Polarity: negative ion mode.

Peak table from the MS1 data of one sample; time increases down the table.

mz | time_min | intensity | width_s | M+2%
953.770 | 17.61 | 3.5e1 | 11 | -
998.791 | 17.61 | 2.5e1 | 8 | -
1296.952 | 17.61 | 2.1e1 | 5 | -
1180.841 | 17.61 | 1.9e1 | 4 | -
1158.814 | 17.61 | 1.8e1 | 2 | -
807.626 | 17.62 | 3.9e1 | 4 | -
125.931 | 17.62 | 3.3e1 | 9 | -
770.415 | 17.63 | 3.1e1 | 6 | -
1102.821 | 17.64 | 4.4e1 | 9 | -
1130.842 | 17.64 | 3.5e1 | 11 | -
1048.772 | 17.64 | 3.4e1 | 5 | -
1141.853 | 17.64 | 2.6e1 | 5 | -
485.280 | 17.65 | 6.1e1 | 13 | -
1161.867 | 17.65 | 3.1e1 | 6 | -
1212.883 | 17.65 | 2.2e1 | 5 | -
1124.870 | 17.65 | 2.1e1 | 5 | -
713.500 | 17.66 | 4.3e1 | 8 | -
929.667 | 17.66 | 3.0e1 | 4 | -
781.605 | 17.66 | 2.9e1 | 6 | -
125.927 | 17.66 | 2.9e1 | 4 | -
585.414 | 17.66 | 2.4e1 | 3 | -
223.803 | 17.66 | 2.2e1 | 4 | -
1009.789 | 17.66 | 2.0e1 | 4 | -
225.797 | 17.66 | 1.8e1 | 3 | -
1140.798 | 17.66 | 1.6e1 | 6 | -
967.791 | 17.66 | 6.0e1 | 29 | -
918.675 | 17.66 | 4.4e1 | 5 | -
713.516 | 17.66 | 4.3e1 | 6 | -
769.410 | 17.66 | 4.2e1 | 7 | -
997.800 | 17.66 | 3.4e1 | 3 | -
1137.840 | 17.66 | 3.3e1 | 3 | -
1075.797 | 17.66 | 2.4e1 | 6 | -
1240.912 | 17.66 | 2.2e1 | 5 | -
1223.879 | 17.66 | 2.1e1 | 6 | -
1169.837 | 17.66 | 1.9e1 | 4 | -
1109.841 | 17.66 | 1.8e1 | 4 | -
118.927 | 17.66 | 1.6e1 | 5 | -
199.849 | 17.67 | 3.9e1 | 11 | -
1011.800 | 17.67 | 3.2e1 | 6 | -
1112.817 | 17.67 | 2.3e1 | 4 | -
713.170 | 17.67 | 2.0e1 | 3 | -
1255.896 | 17.67 | 1.7e1 | 6 | -
1310.908 | 17.67 | 1.5e1 | 3 | -
1209.864 | 17.68 | 4.5e1 | 6 | -
1149.845 | 17.68 | 4.2e1 | 8 | -
1197.923 | 17.68 | 3.8e1 | 5 | -
479.339 | 17.68 | 3.5e1 | 5 | -
1353.014 | 17.68 | 2.4e1 | 4 | -
708.487 | 17.68 | 2.2e1 | 8 | -
1067.800 | 17.68 | 2.1e1 | 5 | -
1284.914 | 17.68 | 1.9e1 | 4 | -
818.530 | 17.68 | 1.6e1 | 5 | -
123.902 | 17.69 | 5.0e1 | 5 | -
1136.842 | 17.69 | 4.9e1 | 8 | -
1047.777 | 17.69 | 3.9e1 | 9 | -
1049.753 | 17.69 | 3.2e1 | 3 | -
437.339 | 17.69 | 3.1e1 | 4 | -
919.680 | 17.69 | 2.7e1 | 4 | -
467.333 | 17.69 | 2.5e1 | 6 | -
1091.818 | 17.70 | 6.1e1 | 6 | -
1101.820 | 17.70 | 4.9e1 | 7 | -
1127.812 | 17.70 | 3.1e1 | 5 | -
1027.821 | 17.70 | 2.1e1 | 4 | -
964.797 | 17.70 | 2.0e1 | 6 | -
939.665 | 17.70 | 1.8e1 | 3 | -
200.861 | 17.71 | 4.5e1 | 8 | -
1143.845 | 17.71 | 3.2e1 | 9 | -
923.692 | 17.71 | 2.3e1 | 3 | -
1017.789 | 17.71 | 1.4e1 | 4 | -
466.343 | 17.72 | 5.0e1 | 9 | -
705.455 | 17.72 | 3.1e1 | 5 | -
760.614 | 17.72 | 1.6e1 | 5 | -
910.715 | 17.72 | 1.5e1 | 8 | -
1103.822 | 17.72 | 5.5e1 | 5 | -
993.773 | 17.72 | 4.9e1 | 10 | -
1064.790 | 17.72 | 4.7e1 | 3 | -
707.468 | 17.72 | 4.5e1 | 7 | -
982.788 | 17.72 | 3.6e1 | 4 | -
937.648 | 17.72 | 2.8e1 | 5 | -
1338.973 | 17.72 | 2.5e1 | 3 | -
1323.930 | 17.72 | 2.1e1 | 4 | -
1117.851 | 17.73 | 4.3e1 | 11 | -
1132.850 | 17.73 | 3.1e1 | 5 | -
486.275 | 17.73 | 1.9e1 | 5 | -
1265.904 | 17.73 | 1.9e1 | 7 | -
1165.833 | 17.73 | 1.7e1 | 4 | -
1108.847 | 17.74 | 4.9e1 | 8 | -
859.566 | 17.74 | 4.2e1 | 5 | -
1035.758 | 17.74 | 2.9e1 | 6 | -
1005.745 | 17.74 | 2.6e1 | 3 | -
713.186 | 17.74 | 2.4e1 | 4 | -
714.169 | 17.74 | 1.4e1 | 5 | -
645.506 | 17.74 | 1.2e1 | 3 | -
1175.853 | 17.75 | 4.4e1 | 3 | -
787.470 | 17.75 | 4.2e1 | 5 | -
1061.789 | 17.75 | 3.1e1 | 5 | -
1130.883 | 17.75 | 2.4e1 | 5 | -
1084.848 | 17.75 | 1.6e1 | 7 | -
1210.880 | 17.76 | 5.3e1 | 11 | -
1281.941 | 17.77 | 4.9e1 | 9 | -
1136.857 | 17.77 | 4.5e1 | 6 | -
1296.932 | 17.77 | 3.1e1 | 4 | -
199.849 | 17.77 | 4.0e1 | 4 | -
1337.971 | 17.77 | 3.6e1 | 4 | -
1085.824 | 17.77 | 3.4e1 | 6 | -
1352.985 | 17.77 | 2.8e1 | 4 | -
201.855 | 17.77 | 1.5e1 | 4 | -
1282.927 | 17.78 | 5.4e1 | 6 | -
1064.790 | 17.78 | 3.7e1 | 2 | -
1268.913 | 17.78 | 2.6e1 | 4 | -
767.635 | 17.78 | 1.5e1 | 6 | -
1145.853 | 17.79 | 3.9e1 | 6 | -
925.214 | 17.79 | 2.9e1 | 6 | -
200.857 | 17.80 | 5.8e1 | 10 | -
303.808 | 17.83 | 6.0e1 | 2 | -
103.921 | 17.89 | 4.5e1 | 14 | -
209.830 | 17.89 | 3.3e1 | 3 | -
170.874 | 17.90 | 6.3e1 | 5 | -
122.896 | 17.90 | 6.1e1 | 4 | -
324.761 | 17.90 | 4.8e1 | 4 | -
640.604 | 17.90 | 3.7e1 | 3 | -
251.839 | 17.90 | 2.9e1 | 6 | -
425.689 | 17.90 | 2.4e1 | 3 | -
414.758 | 17.91 | 3.8e1 | 4 | -
406.732 | 17.91 | 3.2e1 | 3 | -
568.688 | 17.92 | 5.3e1 | 4 | -
567.695 | 17.92 | 4.0e1 | 4 | -
299.819 | 17.92 | 3.2e1 | 5 | -
733.528 | 17.92 | 2.1e1 | 3 | -
172.867 | 17.93 | 6.3e1 | 5 | -
531.690 | 17.93 | 5.1e1 | 8 | -
582.692 | 17.93 | 4.9e1 | 4 | -
182.900 | 17.93 | 4.6e1 | 8 | -
706.591 | 17.93 | 4.2e1 | 7 | -
515.682 | 17.93 | 3.9e1 | 6 | -
186.881 | 17.93 | 3.0e1 | 7 | -
219.878 | 17.93 | 2.9e1 | 4 | -
299.824 | 17.93 | 2.4e1 | 7 | -
699.632 | 17.94 | 5.2e1 | 4 | -
182.896 | 17.94 | 4.8e1 | 6 | -
508.709 | 17.94 | 4.5e1 | 3 | -
363.793 | 17.94 | 3.4e1 | 3 | -
944.459 | 17.94 | 3.2e1 | 3 | -
362.782 | 17.94 | 3.1e1 | 4 | -
522.709 | 17.94 | 3.0e1 | 3 | -
917.479 | 17.94 | 2.5e1 | 2 | -
754.554 | 17.94 | 2.2e1 | 4 | -
495.716 | 17.94 | 2.1e1 | 4 | -
888.502 | 17.94 | 2.1e1 | 4 | -
132.871 | 17.94 | 1.8e1 | 4 | -
687.629 | 17.94 | 5.9e1 | 12 | -
800.559 | 17.94 | 5.0e1 | 5 | -
326.830 | 17.94 | 3.8e1 | 6 | -
708.587 | 17.94 | 3.3e1 | 3 | -
130.889 | 17.94 | 3.1e1 | 13 | -
230.867 | 17.94 | 2.6e1 | 3 | -
162.935 | 17.94 | 2.5e1 | 12 | -
188.928 | 17.94 | 2.2e1 | 3 | -
146.886 | 17.94 | 2.0e1 | 6 | -
537.709 | 17.95 | 6.3e1 | 9 | -
683.635 | 17.95 | 6.1e1 | 6 | -
757.570 | 17.95 | 4.4e1 | 4 | -
524.703 | 17.95 | 1.8e1 | 3 | -
496.714 | 17.96 | 5.8e1 | 3 | -
521.717 | 17.96 | 5.2e1 | 7 | -
533.702 | 17.96 | 4.4e1 | 3 | -
726.587 | 17.96 | 4.4e1 | 9 | -
730.589 | 17.96 | 3.5e1 | 4 | -
669.627 | 17.96 | 3.5e1 | 5 | -
465.770 | 17.96 | 3.3e1 | 6 | -
493.721 | 17.96 | 3.1e1 | 6 | -
743.564 | 17.96 | 2.9e1 | 4 | -
252.833 | 17.96 | 2.9e1 | 6 | -
324.757 | 17.96 | 2.8e1 | 4 | -
901.501 | 17.96 | 2.5e1 | 5 | -
245.804 | 17.96 | 2.5e1 | 5 | -
645.642 | 17.96 | 2.4e1 | 5 | -
346.792 | 17.96 | 2.1e1 | 6 | -
643.636 | 17.96 | 2.1e1 | 3 | -
759.579 | 17.97 | 5.9e1 | 6 | -
492.718 | 17.97 | 4.7e1 | 5 | -
804.557 | 17.97 | 4.6e1 | 10 | -
467.765 | 17.97 | 4.5e1 | 8 | -
539.710 | 17.97 | 4.5e1 | 7 | -
703.620 | 17.97 | 4.4e1 | 5 | -
771.568 | 17.97 | 3.6e1 | 4 | -
815.529 | 17.97 | 2.5e1 | 6 | -
557.681 | 17.97 | 2.4e1 | 4 | -
973.432 | 17.97 | 1.6e1 | 5 | -
498.796 | 17.97 | 1.5e1 | 3 | -
722.578 | 17.98 | 3.0e1 | 4 | -
616.685 | 17.98 | 2.7e1 | 6 | -
171.878 | 17.98 | 2.3e1 | 5 | -
260.869 | 17.98 | 2.1e1 | 10 | -
611.699 | 17.99 | 6.0e1 | 4 | -
408.782 | 17.99 | 5.4e1 | 5 | -
332.796 | 17.99 | 4.1e1 | 5 | -
704.639 | 17.99 | 2.6e1 | 7 | -
510.717 | 17.99 | 2.3e1 | 5 | -
647.632 | 17.99 | 2.0e1 | 6 | -
191.937 | 17.99 | 1.7e1 | 6 | -
379.782 | 17.99 | 5.7e1 | 12 | -
129.883 | 17.99 | 2.9e1 | 11 | -
305.863 | 17.99 | 2.7e1 | 7 | -
744.563 | 17.99 | 2.3e1 | 6 | -
567.706 | 17.99 | 2.2e1 | 3 | -
707.589 | 17.99 | 1.4e1 | 6 | -
480.718 | 18.00 | 4.7e1 | 7 | -
455.781 | 18.00 | 3.0e1 | 3 | -
305.855 | 18.00 | 2.5e1 | 5 | -
353.855 | 18.00 | 2.0e1 | 8 | -
511.706 | 18.01 | 2.0e1 | 4 | -
346.787 | 18.01 | 1.9e1 | 3 | -
812.512 | 18.01 | 1.3e1 | 4 | -
523.710 | 18.02 | 3.8e1 | 6 | -
335.793 | 18.02 | 3.6e1 | 6 | -
261.870 | 18.02 | 3.4e1 | 7 | -
730.570 | 18.02 | 3.2e1 | 3 | -
847.532 | 18.02 | 2.2e1 | 4 | -
629.631 | 18.02 | 1.7e1 | 6 | -
796.561 | 18.02 | 1.5e1 | 7 | -
100.959 | 18.02 | 1.5e1 | 7 | -
568.708 | 18.03 | 5.2e1 | 6 | -
572.702 | 18.03 | 3.2e1 | 4 | -
675.624 | 18.03 | 3.1e1 | 4 | -
672.640 | 18.03 | 2.9e1 | 5 | -
452.737 | 18.03 | 2.6e1 | 7 | -
509.699 | 18.03 | 1.4e1 | 4 | -
788.566 | 18.04 | 4.3e1 | 10 | -
673.635 | 18.04 | 3.4e1 | 4 | -
560.684 | 18.04 | 2.7e1 | 4 | -
319.801 | 18.04 | 2.6e1 | 9 | -
642.633 | 18.05 | 4.7e1 | 4 | -
625.639 | 18.05 | 2.7e1 | 5 | -
291.807 | 18.05 | 2.1e1 | 4 | -
497.720 | 18.05 | 2.0e1 | 4 | -
457.768 | 18.05 | 1.7e1 | 7 | -
188.933 | 18.05 | 1.6e1 | 8 | -
683.638 | 18.05 | 3.4e1 | 5 | -
862.548 | 18.05 | 2.7e1 | 4 | -
278.848 | 18.05 | 2.0e1 | 7 | -
479.721 | 18.05 | 1.8e1 | 10 | -
498.703 | 18.05 | 1.7e1 | 4 | -
758.556 | 18.05 | 1.7e1 | 4 | -
451.779 | 18.07 | 2.9e1 | 4 | -
535.710 | 18.07 | 2.2e1 | 8 | -
771.564 | 18.07 | 2.2e1 | 4 | -
512.732 | 18.07 | 2.0e1 | 4 | -
425.762 | 18.07 | 1.6e1 | 7 | -
395.774 | 18.07 | 1.4e1 | 6 | -
115.918 | 18.07 | 1.1e1 | 6 | -
611.704 | 18.08 | 2.7e1 | 4 | -
350.843 | 18.08 | 1.7e1 | 4 | -
362.795 | 18.09 | 2.7e1 | 5 | -
375.785 | 18.10 | 1.6e1 | 5 | -
423.778 | 18.10 | 1.3e1 | 4 | -
624.646 | 18.10 | 1.2e1 | 4 | -
338.851 | 18.10 | 1.4e1 | 4 | -
264.867 | 18.11 | 2.5e1 | 5 | -
714.596 | 18.11 | 2.5e1 | 4 | -
656.653 | 18.11 | 2.4e1 | 3 | -
753.572 | 18.11 | 1.0e1 | 4 | -
362.785 | 18.12 | 1.9e1 | 4 | -
297.828 | 18.12 | 1.3e1 | 5 | -
186.884 | 18.12 | 1.2e1 | 4 | -
559.671 | 18.12 | 1.2e1 | 5 | -
467.782 | 18.14 | 2.5e1 | 5 | -
377.789 | 18.14 | 2.0e1 | 4 | -
380.782 | 18.14 | 1.6e1 | 7 | -
171.871 | 18.15 | 1.6e1 | 5 | -
115.926 | 18.15 | 6.1e0 | 3 | -
105.938 | 18.16 | 1.9e1 | 14 | -
319.808 | 18.16 | 1.5e1 | 4 | -
560.693 | 18.16 | 1.4e1 | 5 | -
538.722 | 18.16 | 1.2e1 | 6 | -
506.722 | 18.16 | 1.0e1 | 3 | -
171.876 | 18.16 | 1.1e1 | 5 | -
593.665 | 18.16 | 7.1e0 | 6 | -
129.886 | 18.17 | 2.1e1 | 2 | -
722.600 | 18.17 | 1.0e1 | 4 | -
144.946 | 18.17 | 8.3e0 | 3 | -
496.709 | 18.18 | 2.6e1 | 5 | -
648.630 | 18.18 | 6.1e0 | 4 | -
264.876 | 18.20 | 1.7e1 | 6 | -
172.874 | 18.20 | 1.0e1 | 5 | -
406.721 | 18.20 | 6.1e0 | 4 | -
152.898 | 18.21 | 2.9e1 | 13 | -
150.912 | 18.21 | 1.9e1 | 3 | -
190.874 | 18.21 | 1.6e1 | 6 | -
523.718 | 18.21 | 1.6e1 | 4 | -
655.680 | 18.21 | 6.1e0 | 6 | -
420.788 | 18.21 | 2.8e1 | 7 | -
566.713 | 18.21 | 1.6e1 | 4 | -
206.974 | 18.21 | 1.5e1 | 7 | -
118.939 | 18.21 | 7.7e0 | 5 | -
535.708 | 18.21 | 7.3e0 | 6 | -
755.584 | 18.21 | 7.1e0 | 4 | -
714.606 | 18.21 | 5.1e0 | 5 | -
103.924 | 18.22 | 3.1e1 | 3 | -
129.878 | 18.22 | 1.2e1 | 3 | -
118.997 | 18.22 | 7.1e0 | 3 | -
512.746 | 18.23 | 1.8e1 | 6 | -
115.921 | 18.23 | 1.3e1 | 5 | -
130.889 | 18.23 | 1.1e1 | 10 | -
613.663 | 18.24 | 1.7e1 | 6 | -
642.633 | 18.24 | 1.4e1 | 4 | -
521.720 | 18.24 | 1.1e1 | 3 | -
246.808 | 18.24 | 6.1e0 | 3 | -
554.720 | 18.25 | 1.8e1 | 6 | -
162.896 | 18.26 | 1.3e1 | 7 | -
134.991 | 18.26 | 1.2e1 | 9 | -
699.637 | 18.26 | 1.1e1 | 5 | -
156.891 | 18.26 | 1.0e1 | 6 | -
523.732 | 18.27 | 8.1e0 | 5 | -
216.877 | 18.27 | 1.1e1 | 5 | -
625.642 | 18.27 | 9.1e0 | 6 | -
533.724 | 18.28 | 1.1e1 | 6 | -
307.859 | 18.29 | 6.3e1 | 4 | -
183.013 | 18.29 | 1.6e1 | 3 | -
144.944 | 18.29 | 8.9e0 | 6 | -
849.478 | 18.29 | 3.0e0 | 3 | -
570.703 | 18.30 | 3.2e1 | 4 | -
621.661 | 18.30 | 6.1e0 | 7 | -
792.558 | 18.30 | 4.1e0 | 5 | -
115.922 | 18.31 | 6.1e0 | 4 | -
771.600 | 18.31 | 5.1e0 | 4 | -
145.931 | 18.32 | 2.4e1 | 11 | -
178.977 | 18.32 | 1.2e1 | 9 | -
104.928 | 18.32 | 4.1e0 | 7 | -
656.708 | 18.32 | 1.1e1 | 6 | -
605.647 | 18.32 | 9.1e0 | 5 | -
250.837 | 18.32 | 8.1e0 | 4 | -
136.907 | 18.32 | 7.7e0 | 5 | -
574.688 | 18.32 | 7.1e0 | 6 | -
672.618 | 18.32 | 7.1e0 | 4 | -
260.871 | 18.32 | 6.1e0 | 6 | -
410.750 | 18.32 | 3.7e0 | 5 | -
418.792 | 18.33 | 8.1e0 | 5 | -
364.792 | 18.34 | 1.7e1 | 3 | -
420.786 | 18.35 | 2.0e1 | 7 | -
190.871 | 18.35 | 1.0e1 | 6 | -
714.610 | 18.35 | 7.9e0 | 4 | -
576.646 | 18.35 | 7.4e0 | 5 | -
433.704 | 18.35 | 4.1e0 | 6 | -
451.778 | 18.36 | 9.1e0 | 3 | -
453.783 | 18.37 | 2.9e1 | 6 | -
206.972 | 18.37 | 1.5e1 | 13 | -
173.872 | 18.38 | 4.6e1 | 14 | -
171.876 | 18.38 | 1.3e1 | 7 | -
673.659 | 18.38 | 4.1e0 | 5 | -
490.699 | 18.39 | 6.1e0 | 6 | -
217.864 | 18.40 | 4.4e1 | 9 | -
180.895 | 18.40 | 8.0e0 | 5 | -
699.648 | 18.40 | 6.4e0 | 4 | -
162.896 | 18.41 | 1.7e1 | 5 | -
552.707 | 18.41 | 6.1e0 | 4 | -
190.927 | 18.42 | 4.9e1 | 8 | -
262.863 | 18.42 | 3.3e1 | 4 | -
152.899 | 18.42 | 2.5e1 | 2 | -
262.857 | 18.43 | 2.9e1 | 9 | -
159.893 | 18.43 | 1.5e1 | 11 | -
103.920 | 18.44 | 1.9e1 | 16 | -
172.871 | 18.44 | 7.1e0 | 7 | -
146.894 | 18.44 | 7.1e0 | 5 | -
158.896 | 18.44 | 6.5e0 | 7 | -
512.730 | 18.45 | 5.1e0 | 4 | -
218.870 | 18.46 | 3.0e1 | 13 | -
336.857 | 18.46 | 1.5e1 | 3 | -
103.952 | 18.47 | 6.1e0 | 3 | -
669.664 | 18.47 | 3.0e0 | 4 | -
162.986 | 18.48 | 1.1e1 | 4 | -
435.732 | 18.48 | 7.1e0 | 3 | -
456.769 | 18.48 | 7.1e0 | 3 | -
387.797 | 18.48 | 6.1e0 | 3 | -
128.927 | 18.48 | 5.1e0 | 3 | -
183.016 | 18.49 | 1.8e1 | 8 | -
566.725 | 18.49 | 9.1e0 | 3 | -
148.904 | 18.49 | 4.1e0 | 9 | -
221.848 | 18.49 | 3.0e0 | 5 | -
420.796 | 18.49 | 1.2e1 | 5 | -
215.817 | 18.49 | 6.1e0 | 5 | -
303.864 | 18.50 | 7.1e0 | 4 | -
344.857 | 18.50 | 6.1e0 | 6 | -
656.709 | 18.50 | 6.1e0 | 2 | -
687.651 | 18.50 | 4.1e0 | 3 | -
615.702 | 18.51 | 1.0e1 | 5 | -
347.793 | 18.51 | 5.1e0 | 3 | -
129.884 | 18.52 | 1.1e1 | 5 | -
372.802 | 18.52 | 2.0e0 | 4 | -
136.918 | 18.53 | 9.1e0 | 5 | -
100.929 | 18.53 | 5.1e0 | 8 | -
429.746 | 18.53 | 4.1e0 | 5 | -
267.842 | 18.53 | 4.1e0 | 4 | -
523.691 | 18.53 | 3.0e0 | 4 | -
134.986 | 18.54 | 1.1e1 | 4 | -
407.787 | 18.54 | 4.1e0 | 5 | -
570.715 | 18.54 | 9.1e0 | 6 | -
100.953 | 18.54 | 7.7e0 | 4 | -
146.939 | 18.55 | 4.3e1 | 11 | -
307.852 | 18.55 | 2.5e1 | 5 | -
